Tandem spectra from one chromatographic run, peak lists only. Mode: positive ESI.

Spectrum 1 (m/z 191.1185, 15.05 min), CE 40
strong (>30%): 134.0966
medium (5-30%): 148.1122 174.1279
weak (<5%): 58.0661 159.1044 191.1185

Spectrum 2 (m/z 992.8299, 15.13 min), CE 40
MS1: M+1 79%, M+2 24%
strong (>30%): 116.1075
medium (5-30%): 99.0811

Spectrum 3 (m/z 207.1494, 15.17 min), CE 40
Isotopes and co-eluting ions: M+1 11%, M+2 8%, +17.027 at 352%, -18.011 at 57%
strong (>30%): 150.0916 207.1484
medium (5-30%): 70.0660 84.0815 107.0735 108.0813 122.0604 122.0967 138.1279 148.1122 150.1285 164.1070 165.1019 190.1223

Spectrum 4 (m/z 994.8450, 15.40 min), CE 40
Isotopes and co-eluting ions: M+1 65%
strong (>30%): 116.1074
medium (5-30%): 99.0810
weak (<5%): 142.1225

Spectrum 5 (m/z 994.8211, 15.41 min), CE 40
strong (>30%): 116.1074
medium (5-30%): 99.0811
weak (<5%): 142.1228

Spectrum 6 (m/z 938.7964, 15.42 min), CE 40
strong (>30%): 98.9212 113.9479 116.0153 125.9106 262.2534 884.0961

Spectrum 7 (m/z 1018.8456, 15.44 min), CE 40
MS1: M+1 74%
strong (>30%): 116.1074
medium (5-30%): 99.0810

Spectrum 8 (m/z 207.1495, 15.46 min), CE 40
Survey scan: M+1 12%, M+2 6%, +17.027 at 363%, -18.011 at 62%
strong (>30%): 150.0917 207.1485
medium (5-30%): 58.0661 70.0660 84.0815 108.0814 122.0604 122.0968 138.1279 148.1122 150.1286 164.1064 165.1021 190.1224

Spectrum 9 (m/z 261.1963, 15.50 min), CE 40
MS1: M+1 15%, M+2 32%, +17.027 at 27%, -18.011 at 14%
strong (>30%): 186.1153 261.1948
medium (5-30%): 149.1061 160.0760 162.0915 185.1075 201.1389
weak (<5%): 134.0967 146.0601 147.0914 160.1129 161.0839 161.1073 203.1178

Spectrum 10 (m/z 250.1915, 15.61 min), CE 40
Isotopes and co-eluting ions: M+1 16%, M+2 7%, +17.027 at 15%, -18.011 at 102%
strong (>30%): 250.1906
medium (5-30%): 97.0767 108.0814 136.1122 154.1228 206.1535 233.1645
weak (<5%): 58.0661 70.0660 107.0735 122.0968 124.1125 135.0914 179.1167

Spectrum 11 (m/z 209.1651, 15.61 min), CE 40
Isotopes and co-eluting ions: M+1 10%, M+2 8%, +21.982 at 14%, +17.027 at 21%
strong (>30%): 70.0660 84.0815 209.1645
medium (5-30%): 58.0662 96.0815 98.0970 108.0814 110.0970 122.0968 124.1124 138.0916 140.1071 151.1228 152.1073

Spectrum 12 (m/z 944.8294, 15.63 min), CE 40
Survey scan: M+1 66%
strong (>30%): 116.1074
medium (5-30%): 99.0810

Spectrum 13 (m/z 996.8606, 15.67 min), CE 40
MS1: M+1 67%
strong (>30%): 116.1074
medium (5-30%): 99.0811 142.1229

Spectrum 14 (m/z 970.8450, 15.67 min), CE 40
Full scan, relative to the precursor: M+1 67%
strong (>30%): 116.1075
medium (5-30%): 99.0811

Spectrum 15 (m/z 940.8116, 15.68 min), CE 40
strong (>30%): 67.0556 86.8634 264.2693 612.6032 789.8910

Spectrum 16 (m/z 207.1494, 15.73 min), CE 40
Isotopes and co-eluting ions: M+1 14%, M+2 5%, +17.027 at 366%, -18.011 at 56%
strong (>30%): 150.0917 207.1484
medium (5-30%): 70.0668 84.0816 107.0735 108.0813 122.0605 122.0968 138.0916 138.1279 150.1289 164.1071 165.1021 190.1224

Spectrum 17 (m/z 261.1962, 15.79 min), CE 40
strong (>30%): 186.1152 261.1946
medium (5-30%): 149.1058 160.0758 162.0914 185.1075 201.1387
weak (<5%): 134.0966 144.0808 148.1127 160.1122 161.1070 203.1181 204.1523

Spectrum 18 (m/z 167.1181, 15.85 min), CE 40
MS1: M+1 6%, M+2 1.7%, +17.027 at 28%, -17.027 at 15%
strong (>30%): 72.0816 167.1170
medium (5-30%): 56.0505 58.0661 70.0660 82.0659 84.0815 98.0970 110.0605 110.0970 124.0761 124.1125 125.0704 150.0916

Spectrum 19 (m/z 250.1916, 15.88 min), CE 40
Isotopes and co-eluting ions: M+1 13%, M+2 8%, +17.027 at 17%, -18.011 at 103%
strong (>30%): 250.1908
medium (5-30%): 97.0767 108.0814 124.1124 136.1123 154.1228 206.1539
weak (<5%): 70.0660 122.0970 134.0968 135.0913 179.1168 188.1436 233.1643

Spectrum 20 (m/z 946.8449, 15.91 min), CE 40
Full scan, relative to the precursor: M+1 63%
strong (>30%): 116.1074
medium (5-30%): 99.0810

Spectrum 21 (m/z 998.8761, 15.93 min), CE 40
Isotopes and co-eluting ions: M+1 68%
strong (>30%): 116.1074
medium (5-30%): 99.0811 142.1228

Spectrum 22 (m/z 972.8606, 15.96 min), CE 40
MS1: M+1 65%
strong (>30%): 116.1074
medium (5-30%): 99.0813 912.8533
weak (<5%): 398.1758 533.2664 858.2014 884.4838

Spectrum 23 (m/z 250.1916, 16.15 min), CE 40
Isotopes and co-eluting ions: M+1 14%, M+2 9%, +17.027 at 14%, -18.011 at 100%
strong (>30%): 250.1908
medium (5-30%): 97.0766 108.0813 124.1124 136.1123 154.1228 206.1539 233.1642
weak (<5%): 70.0659 98.0845 107.0735 122.0971 135.0913 179.1168

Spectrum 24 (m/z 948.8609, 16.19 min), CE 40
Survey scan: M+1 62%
strong (>30%): 116.1074
medium (5-30%): 99.0810
weak (<5%): 95.9103 413.1301

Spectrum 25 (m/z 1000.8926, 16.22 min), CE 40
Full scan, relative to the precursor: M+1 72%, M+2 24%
strong (>30%): 116.1074
medium (5-30%): 99.0812 142.1228
weak (<5%): 251.7533 369.1339 550.7068

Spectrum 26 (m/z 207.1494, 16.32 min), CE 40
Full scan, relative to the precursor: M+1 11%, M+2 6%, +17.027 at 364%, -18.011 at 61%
strong (>30%): 150.0916 207.1485
medium (5-30%): 70.0660 107.0735 108.0813 122.0605 122.0968 138.0915 138.1280 148.1122 150.1287 164.1070 165.1019 190.1226

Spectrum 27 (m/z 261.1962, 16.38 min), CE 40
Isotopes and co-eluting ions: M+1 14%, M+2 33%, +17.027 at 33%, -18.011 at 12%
strong (>30%): 186.1152 261.1948
medium (5-30%): 134.0967 149.1064 160.0759 162.0914 185.1075 201.1387
weak (<5%): 148.1122 161.0839 161.1070 178.1339 203.1180 204.1520

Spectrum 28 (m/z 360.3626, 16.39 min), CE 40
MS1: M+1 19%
strong (>30%): 91.0549 119.0859 360.3623
medium (5-30%): 58.0661 240.2685 268.2998
weak (<5%): 65.0395 117.0705

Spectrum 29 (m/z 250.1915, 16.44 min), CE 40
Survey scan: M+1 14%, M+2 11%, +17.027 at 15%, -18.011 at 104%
strong (>30%): 250.1908
medium (5-30%): 97.0766 108.0813 124.1124 136.1122 154.1228 206.1538
weak (<5%): 58.0661 70.0661 122.0968 135.0918 149.1071 179.1171 233.1637

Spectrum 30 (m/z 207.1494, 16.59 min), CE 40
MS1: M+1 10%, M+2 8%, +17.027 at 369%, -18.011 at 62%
strong (>30%): 150.0917 207.1484
medium (5-30%): 70.0667 84.0815 107.0735 108.0813 122.0604 122.0968 138.0915 138.1279 150.1287 164.1070 165.1020 190.1224

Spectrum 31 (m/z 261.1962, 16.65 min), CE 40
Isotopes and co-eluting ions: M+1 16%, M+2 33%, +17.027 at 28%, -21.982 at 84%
strong (>30%): 186.1152 261.1949
medium (5-30%): 134.0965 149.1058 160.0758 162.0914 185.1075 201.1387
weak (<5%): 144.0810 160.1121 161.1072 178.1337 203.1177 204.1510

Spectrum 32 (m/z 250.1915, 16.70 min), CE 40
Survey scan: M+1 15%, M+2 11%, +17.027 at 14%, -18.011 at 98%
strong (>30%): 250.1907
medium (5-30%): 97.0766 108.0813 124.1124 136.1123 154.1229 206.1535 233.1640
weak (<5%): 70.0660 98.0845 107.0734 122.0968 135.0913 179.1170

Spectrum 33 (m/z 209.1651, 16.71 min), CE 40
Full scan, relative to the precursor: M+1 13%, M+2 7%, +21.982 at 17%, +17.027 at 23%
strong (>30%): 70.0660 84.0815 209.1645
medium (5-30%): 56.0505 58.0661 96.0815 98.0970 108.0813 110.0969 122.0969 124.1124 140.1071 151.1229 152.1073

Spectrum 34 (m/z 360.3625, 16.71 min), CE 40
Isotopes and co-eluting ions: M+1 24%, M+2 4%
strong (>30%): 91.0549 119.0859 360.3623
medium (5-30%): 58.0661 240.2687 268.2996
weak (<5%): 117.0703

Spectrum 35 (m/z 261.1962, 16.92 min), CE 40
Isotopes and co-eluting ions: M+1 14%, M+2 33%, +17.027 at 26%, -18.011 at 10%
strong (>30%): 186.1153 261.1948
medium (5-30%): 134.0966 149.1060 160.0759 162.0915 185.1075 201.1388
weak (<5%): 148.1127 160.1127 161.1070 177.1385 203.1176 204.1529

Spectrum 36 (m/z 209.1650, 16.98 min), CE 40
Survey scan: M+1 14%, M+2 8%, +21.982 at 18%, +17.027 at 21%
strong (>30%): 70.0660 84.0815 209.1644
medium (5-30%): 58.0661 98.0970 108.0813 110.0969 122.0968 124.1124 138.0917 140.1071 151.1229 152.1072 167.1179

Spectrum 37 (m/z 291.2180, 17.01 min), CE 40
strong (>30%): 291.2181
medium (5-30%): 58.0661 70.0661 99.0923 108.0813 120.0812 122.0968 134.0966 149.1072 150.0914 161.1073 163.1228 175.1232 234.1609

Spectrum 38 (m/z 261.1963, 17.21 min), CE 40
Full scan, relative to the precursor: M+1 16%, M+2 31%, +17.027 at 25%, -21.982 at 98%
strong (>30%): 186.1152 261.1949
medium (5-30%): 134.0966 149.1062 160.0759 162.0914 185.1074 201.1387
weak (<5%): 120.0812 160.1127 161.1073 178.1342 203.1179 204.1520

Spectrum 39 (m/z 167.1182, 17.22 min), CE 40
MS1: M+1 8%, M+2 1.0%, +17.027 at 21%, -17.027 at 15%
strong (>30%): 72.0816 167.1170
medium (5-30%): 56.0505 58.0661 70.0660 82.0659 84.0815 98.0971 110.0605 110.0969 124.0761 124.1125 125.0714 150.0915

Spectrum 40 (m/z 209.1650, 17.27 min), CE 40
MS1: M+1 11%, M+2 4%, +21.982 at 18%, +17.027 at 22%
strong (>30%): 70.0660 84.0815 209.1645
medium (5-30%): 58.0661 98.0970 108.0812 110.0969 122.0967 124.1124 138.0916 140.1071 152.1072 166.1227 167.1180

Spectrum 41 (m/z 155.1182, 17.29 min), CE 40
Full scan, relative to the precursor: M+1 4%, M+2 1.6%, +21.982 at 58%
strong (>30%): 58.0661 85.0767 98.0606 98.0970 137.1074 155.1172
medium (5-30%): 56.0505 57.0583 70.0660 83.0611 99.0636 112.1125 113.1077 138.0910

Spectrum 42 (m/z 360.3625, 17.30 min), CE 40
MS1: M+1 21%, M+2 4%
strong (>30%): 91.0549 119.0859 360.3623
medium (5-30%): 58.0661 240.2688 268.2997
weak (<5%): 65.0394 117.0702 191.1545 242.2843

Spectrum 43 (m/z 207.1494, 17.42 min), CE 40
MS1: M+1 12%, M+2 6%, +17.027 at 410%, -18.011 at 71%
strong (>30%): 150.0916 207.1485
medium (5-30%): 70.0660 84.0815 107.0735 108.0813 122.0604 122.0968 138.1278 148.1121 150.1284 164.1070 165.1020 190.1226

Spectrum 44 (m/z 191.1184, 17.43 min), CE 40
strong (>30%): 134.0966
medium (5-30%): 148.1121 174.1279
weak (<5%): 58.0661 159.1044 191.1182

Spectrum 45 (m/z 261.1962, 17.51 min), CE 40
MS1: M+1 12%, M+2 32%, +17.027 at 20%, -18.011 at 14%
strong (>30%): 186.1152 261.1948
medium (5-30%): 134.0965 160.0760 162.0914 185.1073 201.1387
weak (<5%): 148.1125 149.1058 160.1120 161.1071 177.1388 178.1342 204.1522

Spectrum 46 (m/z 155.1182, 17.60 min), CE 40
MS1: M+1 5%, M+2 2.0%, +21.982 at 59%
strong (>30%): 58.0661 85.0767 98.0606 98.0970 137.1074 155.1173
medium (5-30%): 56.0505 57.0583 70.0660 83.0611 99.0636 112.1125 113.1077 138.0911

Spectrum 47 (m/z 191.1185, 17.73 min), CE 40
strong (>30%): 134.0966
medium (5-30%): 148.1121 174.1278
weak (<5%): 58.0661 159.1043 191.1181

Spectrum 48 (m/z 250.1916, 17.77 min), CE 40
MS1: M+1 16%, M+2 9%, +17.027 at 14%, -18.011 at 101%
strong (>30%): 250.1909
medium (5-30%): 97.0767 108.0814 124.1125 136.1122 154.1228 206.1536
weak (<5%): 70.0660 98.0844 122.0970 135.0916 179.1171 188.1435 233.1637

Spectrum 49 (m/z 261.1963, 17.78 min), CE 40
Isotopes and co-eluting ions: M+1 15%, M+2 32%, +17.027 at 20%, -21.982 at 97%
strong (>30%): 186.1153 261.1950
medium (5-30%): 160.0759 162.0914 185.1078 201.1388
weak (<5%): 132.0810 134.0968 148.1122 149.1060 160.1126 161.1071 203.1176 204.1520

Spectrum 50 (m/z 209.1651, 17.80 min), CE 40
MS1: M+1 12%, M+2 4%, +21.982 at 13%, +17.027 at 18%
strong (>30%): 70.0660 84.0815 209.1645
medium (5-30%): 58.0661 96.0814 98.0970 108.0813 110.0969 122.0968 124.1124 138.0916 140.1071 152.1072 167.1178

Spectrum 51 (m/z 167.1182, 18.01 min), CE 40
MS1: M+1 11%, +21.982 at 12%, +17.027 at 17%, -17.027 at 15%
strong (>30%): 58.0661 72.0817 167.1170
medium (5-30%): 56.0505 70.0660 82.0659 84.0815 98.0971 110.0605 110.0970 124.0761 124.1125 125.0713 150.0915

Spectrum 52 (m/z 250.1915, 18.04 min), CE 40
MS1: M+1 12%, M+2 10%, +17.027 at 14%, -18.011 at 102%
strong (>30%): 250.1909
medium (5-30%): 97.0767 108.0812 124.1124 136.1123 154.1227 206.1537 233.1639
weak (<5%): 70.0660 94.0657 107.0736 109.0766 122.0969 149.1072

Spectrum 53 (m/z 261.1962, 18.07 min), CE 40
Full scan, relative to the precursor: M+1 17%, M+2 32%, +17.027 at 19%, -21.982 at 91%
strong (>30%): 186.1152 261.1950
medium (5-30%): 160.0758 162.0914 185.1073 201.1388
weak (<5%): 84.0815 134.0966 146.0600 149.1059 160.1125 161.1072 177.1386 178.1341

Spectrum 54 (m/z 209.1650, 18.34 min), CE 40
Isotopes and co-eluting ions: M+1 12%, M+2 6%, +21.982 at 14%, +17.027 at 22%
strong (>30%): 70.0660 84.0815 209.1644
medium (5-30%): 58.0661 98.0970 108.0813 110.0969 122.0967 124.1124 138.0915 140.1071 151.1227 152.1072 167.1179

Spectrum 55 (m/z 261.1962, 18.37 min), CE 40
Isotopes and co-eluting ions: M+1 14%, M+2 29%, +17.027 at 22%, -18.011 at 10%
strong (>30%): 186.1152 261.1949
medium (5-30%): 160.0759 162.0914 185.1075 201.1388
weak (<5%): 134.0966 144.0807 148.1126 149.1058 160.1119 161.1069 177.1386 204.1525

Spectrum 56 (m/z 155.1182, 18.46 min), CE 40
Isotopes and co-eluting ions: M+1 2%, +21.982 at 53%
strong (>30%): 58.0661 85.0768 98.0607 98.0970 137.1075 155.1173
medium (5-30%): 56.0505 57.0583 70.0660 83.0611 99.0636 112.1126 113.1077 138.0911

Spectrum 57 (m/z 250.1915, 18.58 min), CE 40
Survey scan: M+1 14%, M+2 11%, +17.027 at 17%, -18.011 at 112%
strong (>30%): 250.1909
medium (5-30%): 97.0767 108.0813 124.1124 136.1124 154.1228 206.1538
weak (<5%): 58.0662 98.0844 109.0767 122.0968 179.1175 193.1321 233.1642

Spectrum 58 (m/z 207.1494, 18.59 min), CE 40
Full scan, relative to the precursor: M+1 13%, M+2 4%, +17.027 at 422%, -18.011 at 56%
strong (>30%): 150.0916 207.1486
medium (5-30%): 70.0660 84.0815 107.0736 108.0814 122.0604 122.0968 134.0967 138.0916 138.1280 150.1287 164.1071 165.1020

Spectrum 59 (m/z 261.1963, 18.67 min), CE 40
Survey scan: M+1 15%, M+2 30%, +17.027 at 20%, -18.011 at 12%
strong (>30%): 186.1153 261.1951
medium (5-30%): 160.0759 162.0914 185.1076 201.1388
weak (<5%): 134.0967 148.1127 149.1059 160.1122 177.1383 178.1343 203.1182 204.1526

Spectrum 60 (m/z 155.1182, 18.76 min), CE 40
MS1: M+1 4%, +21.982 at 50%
strong (>30%): 58.0661 85.0768 98.0607 98.0970 137.1075 155.1172
medium (5-30%): 56.0505 57.0583 70.0660 83.0611 99.0636 112.1126 113.1077 138.0911

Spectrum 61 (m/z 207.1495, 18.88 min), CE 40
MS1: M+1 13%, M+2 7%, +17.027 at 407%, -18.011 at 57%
strong (>30%): 150.0916 207.1485
medium (5-30%): 70.0660 84.0816 108.0814 122.0605 122.0968 134.0966 138.1279 148.1122 150.1288 164.1070 165.1016 190.1229

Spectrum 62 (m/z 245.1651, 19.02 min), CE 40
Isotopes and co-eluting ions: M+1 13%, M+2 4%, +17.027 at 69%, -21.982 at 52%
strong (>30%): 188.1070 245.1641
medium (5-30%): 136.0759
weak (<5%): 118.0656 146.0968 148.0759 161.1073 172.1125 187.1223 202.1217 202.1424 229.1344 230.1407 230.1601

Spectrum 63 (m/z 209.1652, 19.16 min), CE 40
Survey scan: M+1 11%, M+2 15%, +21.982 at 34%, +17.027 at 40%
strong (>30%): 70.0660 84.0815 140.1071 152.1074 209.1636
medium (5-30%): 58.0661 96.0814 98.0971 108.0813 110.0969 122.0968 124.1125 151.1229 152.1269

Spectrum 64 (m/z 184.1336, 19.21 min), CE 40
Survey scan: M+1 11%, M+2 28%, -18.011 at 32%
strong (>30%): 58.0661 84.0815 85.0655 126.0916 166.1227 184.1324
medium (5-30%): 57.0709 82.0658 88.0764 100.0762 108.0812 124.1123 137.0963 142.1229

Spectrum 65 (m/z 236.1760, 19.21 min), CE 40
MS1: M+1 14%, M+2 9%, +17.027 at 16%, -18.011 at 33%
strong (>30%): 236.1752
medium (5-30%): 97.0766 110.0968 122.0967 140.1071 192.1381
weak (<5%): 70.0660 98.0844 107.0734 108.0813 115.0869 174.1276 179.1173 219.1486

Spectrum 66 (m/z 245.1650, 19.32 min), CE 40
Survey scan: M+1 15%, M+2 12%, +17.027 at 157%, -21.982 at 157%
strong (>30%): 188.1066 245.1640
medium (5-30%): 136.0759 145.1058 161.1073
weak (<5%): 58.0662 84.0815 86.0608 144.1021 172.1118 185.1370 187.1229 202.1405 230.1622

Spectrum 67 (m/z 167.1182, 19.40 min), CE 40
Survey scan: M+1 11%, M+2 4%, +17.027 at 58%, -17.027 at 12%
strong (>30%): 72.0817 110.0970 150.0916 167.1168
medium (5-30%): 58.0661 70.0660 82.0659 84.0815 98.0971 108.0815 110.0606 122.0969 124.0761 124.1125

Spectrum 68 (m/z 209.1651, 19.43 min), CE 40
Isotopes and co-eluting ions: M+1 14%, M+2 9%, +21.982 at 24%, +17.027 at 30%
strong (>30%): 70.0660 84.0815 209.1642
medium (5-30%): 58.0662 98.0971 108.0813 110.0969 122.0969 124.1125 134.0967 140.1071 151.1230 152.1074 152.1273

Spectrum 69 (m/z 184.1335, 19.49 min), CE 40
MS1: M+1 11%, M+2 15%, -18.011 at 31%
strong (>30%): 58.0661 84.0815 85.0655 126.0916 166.1227 184.1327
medium (5-30%): 67.0551 82.0659 88.0764 100.0762 108.0813 124.1124 137.0963 142.1228

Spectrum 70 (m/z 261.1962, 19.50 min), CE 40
strong (>30%): 186.1152 261.1971
medium (5-30%): 134.0966 149.1057 160.0759 161.0838 162.0915 185.1075 188.1068 201.1388 204.1017
weak (<5%): 84.0817 161.1065 204.1530

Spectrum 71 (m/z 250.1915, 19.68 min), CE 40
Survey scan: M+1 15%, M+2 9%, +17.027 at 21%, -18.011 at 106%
strong (>30%): 250.1896
medium (5-30%): 72.0816 86.0972 97.0766 108.0814 134.0966 135.0919 136.1122 150.1028 154.1227 164.1179 175.1232 207.1611 233.1633

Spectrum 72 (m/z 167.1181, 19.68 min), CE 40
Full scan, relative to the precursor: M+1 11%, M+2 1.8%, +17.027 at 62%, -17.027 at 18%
strong (>30%): 72.0816 167.1167
medium (5-30%): 56.0505 58.0661 70.0660 82.0659 84.0815 98.0970 108.0813 110.0605 110.0969 124.0760 124.1124 150.0915

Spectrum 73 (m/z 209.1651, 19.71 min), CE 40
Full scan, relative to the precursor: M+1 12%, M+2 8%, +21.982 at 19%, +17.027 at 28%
strong (>30%): 70.0660 84.0815 209.1643
medium (5-30%): 56.0505 58.0661 96.0813 98.0970 108.0814 110.0969 122.0968 138.0915 140.1071 151.1229 152.1074

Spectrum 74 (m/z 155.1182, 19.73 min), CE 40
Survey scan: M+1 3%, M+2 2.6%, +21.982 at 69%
strong (>30%): 58.0661 98.0606 98.0970 137.1074 155.1172
medium (5-30%): 56.0505 57.0583 70.0660 83.0611 85.0767 99.0635 112.1126 126.0916 138.0909

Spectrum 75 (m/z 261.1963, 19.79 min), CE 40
strong (>30%): 186.1152 261.1968
medium (5-30%): 134.0965 149.1056 160.0758 161.0836 162.0914 185.1076 188.1068 201.1387 204.1016
weak (<5%): 148.1122 161.1064 204.1524

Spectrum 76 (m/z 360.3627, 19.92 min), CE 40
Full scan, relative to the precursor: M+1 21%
strong (>30%): 91.0549 119.0859 360.3623
medium (5-30%): 58.0661 240.2693 268.3000
weak (<5%): 60.0816 65.0394 72.0812 85.0765 117.0701

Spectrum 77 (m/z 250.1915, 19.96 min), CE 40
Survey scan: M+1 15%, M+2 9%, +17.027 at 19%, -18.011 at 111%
strong (>30%): 250.1898
medium (5-30%): 58.0661 70.0660 72.0817 86.0971 97.0767 108.0814 134.0966 135.0919 136.1122 154.1227 164.1186 175.1227 207.1620

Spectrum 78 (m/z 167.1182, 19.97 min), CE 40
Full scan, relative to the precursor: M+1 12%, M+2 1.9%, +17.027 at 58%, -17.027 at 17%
strong (>30%): 72.0816 167.1166
medium (5-30%): 58.0661 70.0660 82.0659 84.0815 98.0970 108.0813 110.0605 110.0969 122.0968 124.0760 124.1125 150.0914

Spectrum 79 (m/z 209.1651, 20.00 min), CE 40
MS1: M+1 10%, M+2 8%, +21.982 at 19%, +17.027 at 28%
strong (>30%): 70.0660 84.0815 209.1643
medium (5-30%): 58.0661 94.0657 98.0970 108.0813 110.0969 122.0968 124.1123 134.0965 140.1071 151.1229 152.1074

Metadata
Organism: Mus musculus
Mass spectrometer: Thermo Q Exactive Plus Orbitrap
Treatment: transverse aortic constriction
Material: heart
Time: 8 weeks post-surgery
Genotype: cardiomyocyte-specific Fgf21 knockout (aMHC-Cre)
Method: positive ion mode, reversed phase C18
This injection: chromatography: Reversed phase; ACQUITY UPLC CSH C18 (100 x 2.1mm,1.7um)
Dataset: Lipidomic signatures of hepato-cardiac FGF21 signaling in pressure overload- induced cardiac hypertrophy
